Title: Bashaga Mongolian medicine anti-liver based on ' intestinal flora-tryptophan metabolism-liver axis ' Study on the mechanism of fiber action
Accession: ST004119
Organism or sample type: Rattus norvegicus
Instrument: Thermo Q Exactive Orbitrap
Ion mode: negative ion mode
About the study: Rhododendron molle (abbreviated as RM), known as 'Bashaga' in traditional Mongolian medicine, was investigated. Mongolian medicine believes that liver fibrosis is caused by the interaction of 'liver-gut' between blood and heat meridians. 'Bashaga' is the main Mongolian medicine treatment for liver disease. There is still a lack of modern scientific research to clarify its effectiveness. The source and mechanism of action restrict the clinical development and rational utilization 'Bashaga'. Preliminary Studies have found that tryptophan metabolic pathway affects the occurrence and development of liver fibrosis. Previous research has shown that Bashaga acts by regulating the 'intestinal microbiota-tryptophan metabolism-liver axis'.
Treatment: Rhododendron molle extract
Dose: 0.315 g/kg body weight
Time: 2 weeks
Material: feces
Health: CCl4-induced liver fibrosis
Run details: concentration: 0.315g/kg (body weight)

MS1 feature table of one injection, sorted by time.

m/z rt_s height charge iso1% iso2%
154.0611 81 1.4e5 - - -
101.9323 81 4.3e4 - - -
145.9225 81 4.1e4 - - -
198.9357 81 4.0e4 - - -
162.9389 83 3.5e5 - - -
209.1401 83 8.5e4 - - -
217.8795 83 5.8e4 - - -
216.0444 83 3.7e4 - - -
183.9124 85 2.1e5 - - -
239.9027 85 1.9e5 - - -
390.1518 85 1.8e5 - - -
175.0715 85 1.0e5 - - -
181.8967 85 9.0e4 - - -
307.1509 85 8.2e4 - - -
327.0962 85 7.8e4 - - -
143.0451 85 5.0e4 - - -
221.8419 87 5.2e5 - - -
289.1404 87 4.7e5 - - -
118.0496 87 3.6e5 - - -
214.0479 87 3.6e5 - - -
317.1464 87 2.9e5 1 14 -
355.1179 87 2.0e5 1 23 -
145.0607 87 1.3e5 - - -
246.9967 87 1.1e5 - - -
119.9457 87 1.0e5 - - -
164.9263 87 8.6e4 - - -
325.1073 87 8.3e4 - - -
229.8738 87 7.6e4 - - -
321.0872 87 7.4e4 - - -
227.1145 87 6.7e4 - - -
259.1298 87 6.7e4 - - -
170.8698 87 6.3e4 - - -
259.1198 87 4.7e4 - - -
274.1408 87 4.6e4 - - -
259.1409 87 3.5e4 - - -
270.9106 89 4.9e5 - - -
272.9076 89 2.6e5 - - -
168.0268 89 2.6e5 - - -
381.1082 89 2.0e5 - - -
315.0808 89 1.9e5 - - -
231.0230 89 1.8e5 - - -
237.9421 89 1.5e5 - - -
306.8873 89 1.5e5 - - -
161.8488 89 1.5e5 - - -
217.9308 89 1.4e5 - - -
219.9690 89 1.3e5 - - -
132.8990 89 1.3e5 - - -
308.8842 89 1.3e5 - - -
239.9379 89 1.2e5 - - -
334.1254 89 1.1e5 - - -
260.1251 89 9.4e4 - - -
126.8798 89 8.8e4 - - -
168.0325 89 8.7e4 - - -
221.9259 89 8.2e4 - - -
286.0602 89 7.4e4 - - -
195.8028 89 7.3e4 - - -
400.1470 89 7.1e4 - - -
299.9962 89 5.9e4 - - -
222.0977 89 5.8e4 - - -
202.0824 89 5.7e4 - - -
236.9308 89 5.6e4 - - -
445.0416 89 5.5e4 - - -
232.0935 89 5.1e4 - - -
287.1360 89 5.1e4 - - -
277.7699 89 4.5e4 - - -
147.0418 89 4.4e4 - - -
165.8429 89 4.2e4 - - -
200.9722 89 4.2e4 - - -
186.0511 89 3.9e4 - - -
360.1411 89 3.2e4 - - -
245.9707 92 4.7e5 - - -
231.0174 92 4.6e5 - - -
278.9811 92 4.1e5 - - -
225.0069 92 4.0e5 - - -
185.0116 92 3.5e5 - - -
346.0103 92 3.5e5 - - -
122.8929 92 3.5e5 - - -
183.9698 92 3.1e5 - - -
135.8936 92 3.0e5 - - -
270.9586 92 2.9e5 - - -
256.0495 92 2.3e5 - - -
193.0346 92 2.3e5 - - -
102.0547 92 2.0e5 - - -
237.9383 92 1.8e5 - - -
288.9525 92 1.8e5 - - -
236.0343 92 1.6e5 - - -
182.0119 92 1.6e5 - - -
132.0847 92 1.6e5 - - -
162.0761 92 1.5e5 - - -
446.1775 92 1.5e5 - - -
246.9882 92 1.4e5 - - -
196.0278 92 1.4e5 - - -
212.0126 92 1.4e5 - - -
302.0550 92 1.4e5 - - -
231.0106 92 1.4e5 - - -
306.9987 92 1.3e5 - - -
243.7900 92 1.3e5 - - -
204.0870 92 1.3e5 - - -
331.0459 92 1.2e5 - - -
243.0618 92 1.2e5 - - -
